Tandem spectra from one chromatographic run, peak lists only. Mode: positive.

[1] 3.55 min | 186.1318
186.130:100, 181.187:10, 181.124:48, 180.104:8, 170.050:11, 167.101:12, 164.117:14, 163.962:14, 163.114:64, 161.099:15, 109.060:10

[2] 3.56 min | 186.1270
186.130:95, 183.146:19, 181.126:49, 180.108:10, 180.020:9, 167.104:12, 164.123:11, 163.939:10, 163.117:100, 145.104:20, 136.956:11, 134.011:19, 127.097:43, 123.122:13, 100.065:13, 95.015:11, 93.037:12, 79.018:14

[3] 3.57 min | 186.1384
182.120:8, 181.125:45, 181.004:6, 170.061:10, 164.124:12, 163.114:100, 159.108:10, 145.104:10, 125.982:7, 117.977:5, 107.053:13, 93.037:17

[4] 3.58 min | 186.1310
186.130:78, 182.122:39, 181.124:40, 164.122:21, 163.202:14, 163.112:100, 158.967:16, 145.108:28, 145.081:5, 139.072:27, 127.098:22, 107.952:17, 107.049:17, 97.048:17

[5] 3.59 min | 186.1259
181.126:40, 163.114:100, 145.103:9, 141.088:6, 95.014:3, 93.036:6

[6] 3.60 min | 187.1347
183.119:38, 182.122:32, 181.986:11, 181.113:28, 176.145:8, 169.085:11, 165.025:15, 164.115:63, 163.112:100, 163.056:15, 147.100:17, 145.927:20, 127.099:31

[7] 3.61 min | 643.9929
605.481:94, 578.225:46, 551.688:38, 478.933:46, 428.004:74, 427.198:38, 416.015:43, 405.065:100, 402.049:94, 362.982:43

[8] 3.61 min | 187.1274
187.131:20, 182.125:19, 181.950:12, 181.128:80, 164.112:13, 163.849:7, 163.114:100, 163.023:9, 151.123:14, 146.109:13, 145.106:17, 128.092:10, 127.096:21, 125.065:14, 114.094:17, 99.063:15

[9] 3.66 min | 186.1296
186.129:60, 182.121:8, 181.126:20, 170.081:4, 164.118:6, 163.114:100, 145.101:7, 142.125:11, 133.935:5, 133.102:8, 127.093:4, 117.983:8, 117.077:7, 100.072:6, 95.084:6, 93.039:9

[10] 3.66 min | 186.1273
186.130:64, 182.126:6, 181.124:25, 165.120:2, 164.122:5, 164.009:3, 163.115:100, 145.102:3, 127.094:7, 122.101:5, 99.059:3, 97.047:3, 93.037:4

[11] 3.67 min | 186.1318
181.946:4, 181.125:27, 176.022:5, 167.105:4, 166.119:5, 164.126:10, 163.960:5, 163.116:100, 163.065:5, 162.101:5, 158.008:4, 146.960:5, 145.105:17, 136.950:6, 130.068:5, 127.093:21, 127.038:7, 109.062:4

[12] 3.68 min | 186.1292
186.130:100, 183.132:7, 182.136:8, 181.951:7, 181.123:36, 180.013:9, 164.120:12, 163.114:87, 146.108:7, 145.103:12, 142.085:7, 128.102:6, 122.064:10, 119.977:6, 95.084:12, 90.042:6, 83.087:10, 75.025:7

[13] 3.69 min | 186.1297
186.130:44, 182.117:4, 181.128:16, 164.110:4, 163.944:6, 163.113:100, 146.094:5, 145.105:11, 127.089:4, 95.018:5, 76.998:4

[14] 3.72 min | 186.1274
182.127:5, 181.127:55, 164.115:11, 163.937:5, 163.115:100, 145.098:5, 144.098:4, 139.107:4, 135.942:3, 127.094:8, 121.103:6, 102.093:4, 99.057:4, 95.014:4, 79.027:8

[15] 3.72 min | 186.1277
186.129:100, 182.129:12, 181.951:12, 181.126:54, 179.987:7, 164.115:24, 163.114:93, 162.907:4, 145.104:21, 139.072:7, 128.949:6, 127.095:10, 95.014:4, 89.045:7

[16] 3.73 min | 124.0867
124.160:5, 124.085:100, 124.041:29, 123.092:19

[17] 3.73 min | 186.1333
186.131:65, 182.132:6, 181.126:22, 169.000:5, 168.118:3, 164.116:10, 163.115:100, 163.001:2, 145.112:6, 130.051:5, 127.092:12, 121.067:5, 117.979:3, 117.058:5, 102.972:6, 98.973:6, 77.001:4, 75.025:4

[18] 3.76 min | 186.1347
182.954:6, 182.125:6, 181.125:59, 181.077:8, 180.022:4, 177.014:6, 167.106:4, 164.116:19, 163.114:100, 145.102:11, 127.096:14, 114.969:3, 90.901:7, 84.964:12

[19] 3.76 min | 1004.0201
1004.006:11, 944.994:26, 944.151:13, 943.978:100, 872.888:9, 691.733:10, 564.943:11, 533.782:10, 521.997:17, 399.895:17, 387.161:10, 382.042:11, 370.985:10, 298.177:13, 283.106:12, 204.087:15, 179.086:12, 86.058:17

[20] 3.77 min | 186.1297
186.131:94, 182.122:5, 181.125:29, 167.115:6, 163.115:100, 145.101:16, 127.098:17, 126.034:2, 100.055:6

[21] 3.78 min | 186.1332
186.129:91, 181.123:19, 180.024:4, 165.098:3, 164.118:15, 163.962:2, 163.114:100, 162.107:3, 145.106:15, 133.971:4, 127.083:5, 125.101:4, 107.087:5, 99.062:3, 95.016:3, 93.035:3, 89.043:4, 79.020:3

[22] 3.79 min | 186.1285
186.128:51, 182.129:8, 181.951:4, 181.125:59, 181.089:6, 179.955:2, 165.110:4, 164.116:15, 163.114:100, 153.091:3, 146.109:4, 145.100:2, 143.955:3, 128.096:3, 127.094:7, 125.029:5, 99.068:4, 89.040:3

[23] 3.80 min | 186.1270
186.131:100, 182.122:4, 181.948:5, 181.127:17, 164.117:9, 163.947:1, 163.113:72, 159.000:6, 146.105:11, 145.104:3, 135.085:5, 127.092:14, 104.059:6, 75.023:6

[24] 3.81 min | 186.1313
186.131:100, 181.953:6, 181.123:27, 179.117:4, 171.888:4, 164.114:11, 163.115:77, 162.095:4, 162.007:4, 146.106:4, 145.103:11, 143.085:5, 135.085:3, 127.092:8, 125.072:6, 123.003:3, 97.986:5, 96.958:6

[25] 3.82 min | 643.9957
601.987:54, 583.988:87, 562.159:94, 547.089:48, 546.913:49, 540.870:56, 499.279:46, 492.883:70, 485.885:56, 482.978:100, 482.830:54, 444.720:73, 381.840:76, 342.234:60, 326.806:68, 284.965:57, 274.006:95, 171.099:97

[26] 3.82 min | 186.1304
186.130:100, 181.953:12, 181.127:40, 180.017:9, 164.114:11, 163.113:57, 145.103:21, 128.101:13, 127.087:10, 125.036:9

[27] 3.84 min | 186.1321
186.129:43, 181.951:12, 181.122:79, 165.126:14, 165.027:14, 164.120:47, 163.113:100, 145.104:42, 127.088:11, 117.977:13, 103.056:18, 99.061:11

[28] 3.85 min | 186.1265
182.130:8, 181.127:59, 165.123:8, 164.062:9, 163.115:100, 163.052:4, 153.051:6, 146.992:6, 145.104:15, 130.964:10, 127.093:16, 115.057:9, 107.054:8, 99.063:9, 95.015:5

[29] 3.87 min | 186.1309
186.133:28, 183.130:3, 181.124:20, 168.121:4, 165.113:3, 164.117:2, 163.113:100, 145.102:14, 121.067:4, 99.062:4, 98.975:4

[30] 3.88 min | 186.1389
182.124:5, 181.948:5, 181.126:43, 176.036:4, 164.114:11, 163.116:100, 145.106:10, 143.992:3, 143.079:3, 129.090:4, 128.092:6, 122.074:5, 121.063:4, 79.020:5

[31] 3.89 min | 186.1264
186.130:100, 182.123:5, 181.129:25, 173.195:4, 169.087:4, 164.117:22, 163.115:49, 145.104:14, 143.090:7, 129.090:5, 128.091:3, 127.093:5, 121.069:3, 107.050:3, 99.042:4

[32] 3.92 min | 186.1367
183.020:5, 182.134:5, 181.127:28, 180.028:6, 176.019:7, 169.126:7, 165.121:5, 165.008:10, 164.119:13, 163.116:100, 145.098:8, 131.977:8, 127.095:7, 125.062:5, 107.052:7, 99.063:11, 95.045:3, 75.024:6

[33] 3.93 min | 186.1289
186.130:66, 182.130:5, 181.125:29, 176.016:5, 164.116:7, 163.114:100, 145.102:10, 135.085:4, 128.096:5, 127.096:4, 99.064:8, 97.043:4, 95.014:3, 83.083:7

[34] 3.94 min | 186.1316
186.130:93, 182.128:15, 181.128:43, 176.022:7, 169.019:4, 167.140:4, 164.114:14, 163.114:100, 146.104:7, 145.102:4, 127.096:15, 107.056:7, 99.060:5, 96.995:4

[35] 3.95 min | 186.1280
186.131:72, 183.129:5, 182.124:8, 181.951:4, 181.123:19, 165.109:8, 164.105:4, 163.114:100, 149.093:4, 145.109:8, 145.050:5, 135.083:3, 129.069:3, 127.100:4, 121.069:3, 93.035:5, 89.068:4

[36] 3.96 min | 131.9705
86.095:100

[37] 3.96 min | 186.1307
186.131:74, 182.124:4, 181.126:21, 180.024:6, 164.113:13, 163.113:100, 163.014:6, 146.109:9, 145.102:10, 135.080:8, 128.105:8, 127.092:16, 126.076:3, 99.062:7, 93.040:10

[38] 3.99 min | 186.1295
186.131:80, 183.127:5, 182.129:6, 181.977:3, 181.125:52, 164.117:9, 163.800:4, 163.113:100, 145.103:9, 127.094:3, 89.041:7

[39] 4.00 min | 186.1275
186.130:75, 183.135:3, 182.122:2, 182.049:3, 181.123:26, 164.117:11, 163.115:100, 162.008:2, 161.105:4, 153.089:2, 146.109:5, 145.106:11, 127.093:9, 121.075:4, 107.053:3, 99.065:4, 77.007:4, 75.026:4

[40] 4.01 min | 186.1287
186.132:57, 182.129:5, 181.124:36, 164.117:7, 163.115:100, 163.005:4, 146.098:4, 145.928:4, 145.106:15, 127.096:7, 121.070:5, 107.053:5, 95.020:4, 93.036:3, 86.093:2, 75.022:2

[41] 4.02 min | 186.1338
186.131:74, 182.129:7, 181.955:2, 181.126:24, 164.114:10, 163.114:100, 145.103:14, 128.099:4, 127.094:11, 116.969:2, 107.050:4, 97.990:6, 95.015:5

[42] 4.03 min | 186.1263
183.134:5, 182.127:2, 181.125:50, 170.117:3, 165.116:4, 164.117:16, 163.114:100, 163.001:3, 145.104:3, 127.092:5, 107.045:2, 95.018:3, 85.046:2, 83.086:3

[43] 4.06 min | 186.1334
186.131:81, 182.122:7, 181.126:39, 180.112:3, 167.105:4, 167.055:4, 165.107:3, 164.118:15, 163.114:100, 160.871:3, 145.103:9, 135.082:4, 127.092:16, 126.985:3, 124.090:3, 117.073:3, 99.061:6, 79.017:5

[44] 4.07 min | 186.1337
184.130:4, 182.124:4, 181.952:3, 181.124:32, 180.027:5, 165.115:4, 164.121:6, 164.089:3, 163.115:100, 162.000:3, 149.135:4, 145.110:6, 121.064:3, 113.028:4, 109.106:4, 107.053:6, 96.087:3, 79.022:4

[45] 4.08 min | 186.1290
186.128:68, 183.130:5, 182.017:5, 181.125:39, 164.119:10, 163.114:100, 145.103:19, 136.955:4, 127.091:6, 125.982:4, 123.076:5, 121.072:8, 119.973:6, 99.063:8, 93.033:5

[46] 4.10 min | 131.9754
122.024:100

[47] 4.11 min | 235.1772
217.114:38, 211.071:29, 210.949:43, 193.939:77, 152.930:59, 145.090:71, 124.034:73, 86.097:100

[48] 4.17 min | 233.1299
233.131:100, 218.111:22, 217.113:16, 191.083:27, 153.019:11, 125.028:8, 117.069:5

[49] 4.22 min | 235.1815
235.184:100, 201.148:5, 193.120:5, 192.946:17

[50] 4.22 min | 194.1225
123.038:74, 119.089:100

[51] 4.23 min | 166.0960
166.094:80, 162.006:100, 146.992:21, 144.993:18, 143.999:57

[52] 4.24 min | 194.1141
194.116:100, 177.040:20, 168.117:22, 152.974:11

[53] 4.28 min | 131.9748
96.941:19, 90.907:10, 87.104:27, 86.096:100

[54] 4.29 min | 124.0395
124.039:100, 102.968:23, 97.066:22

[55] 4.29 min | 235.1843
229.992:88, 217.141:82, 216.956:67, 206.978:51, 193.004:100, 179.106:49, 162.113:90, 138.991:77, 125.029:87, 86.091:82

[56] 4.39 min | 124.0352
124.037:100, 113.959:5

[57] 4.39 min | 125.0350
125.039:49, 102.972:100, 90.945:65

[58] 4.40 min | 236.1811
236.180:98, 229.992:42, 195.009:44, 179.069:50, 126.025:75, 86.095:100, 84.957:43

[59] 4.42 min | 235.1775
235.179:100, 217.106:5, 209.036:7, 190.096:6, 186.006:6, 176.115:6, 176.066:6, 173.078:11, 159.114:8, 153.053:6, 126.027:5, 125.032:11

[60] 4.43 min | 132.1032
132.100:100, 122.021:14, 86.096:17

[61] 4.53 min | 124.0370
96.044:100, 84.961:69, 84.080:77

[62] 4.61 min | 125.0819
120.979:41, 84.958:100, 83.076:66

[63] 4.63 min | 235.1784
235.177:100, 230.949:10, 222.098:14, 217.110:8, 192.944:11, 179.069:15, 149.074:10, 125.030:6

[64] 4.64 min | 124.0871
124.087:100, 113.961:16

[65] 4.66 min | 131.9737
86.096:100

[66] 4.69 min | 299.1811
299.185:100, 297.155:9, 281.055:8, 265.221:11, 257.247:20, 239.243:6, 235.193:10, 227.059:9, 178.000:12, 139.036:9, 117.036:4, 95.085:12

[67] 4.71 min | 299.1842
299.182:100, 297.179:9, 288.916:11, 279.941:10, 275.258:17, 257.245:8, 239.236:23, 239.087:10, 179.180:9, 97.101:11

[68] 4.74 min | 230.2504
230.249:100, 212.237:14, 212.169:15, 205.014:13, 194.977:19

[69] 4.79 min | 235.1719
217.107:94, 213.000:83, 192.986:23, 177.087:54, 125.033:77, 86.091:100, 84.958:78

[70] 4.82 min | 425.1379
425.141:100, 423.253:13, 400.260:7, 371.962:12, 360.221:6, 332.231:8, 313.204:7, 310.964:10, 272.061:12, 193.116:17, 178.090:19, 158.965:18, 133.084:22

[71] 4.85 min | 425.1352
425.136:100, 407.223:11, 406.465:9, 391.832:15, 391.066:11, 380.849:9, 363.992:8, 341.244:15, 334.160:10, 331.216:12, 321.924:15, 320.077:5, 313.199:15, 82.945:16

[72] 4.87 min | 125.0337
125.031:31, 120.982:22, 84.959:100

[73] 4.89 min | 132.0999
132.102:100, 113.983:14, 91.905:15, 86.098:23

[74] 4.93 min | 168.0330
168.035:24, 163.013:25, 162.001:22, 152.009:31, 151.008:28, 143.996:47, 136.034:13, 124.087:24, 85.963:21, 84.960:100

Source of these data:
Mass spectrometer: maXis
Study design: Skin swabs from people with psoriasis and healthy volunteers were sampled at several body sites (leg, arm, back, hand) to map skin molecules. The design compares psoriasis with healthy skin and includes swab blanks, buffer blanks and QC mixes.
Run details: run type: blank
Study: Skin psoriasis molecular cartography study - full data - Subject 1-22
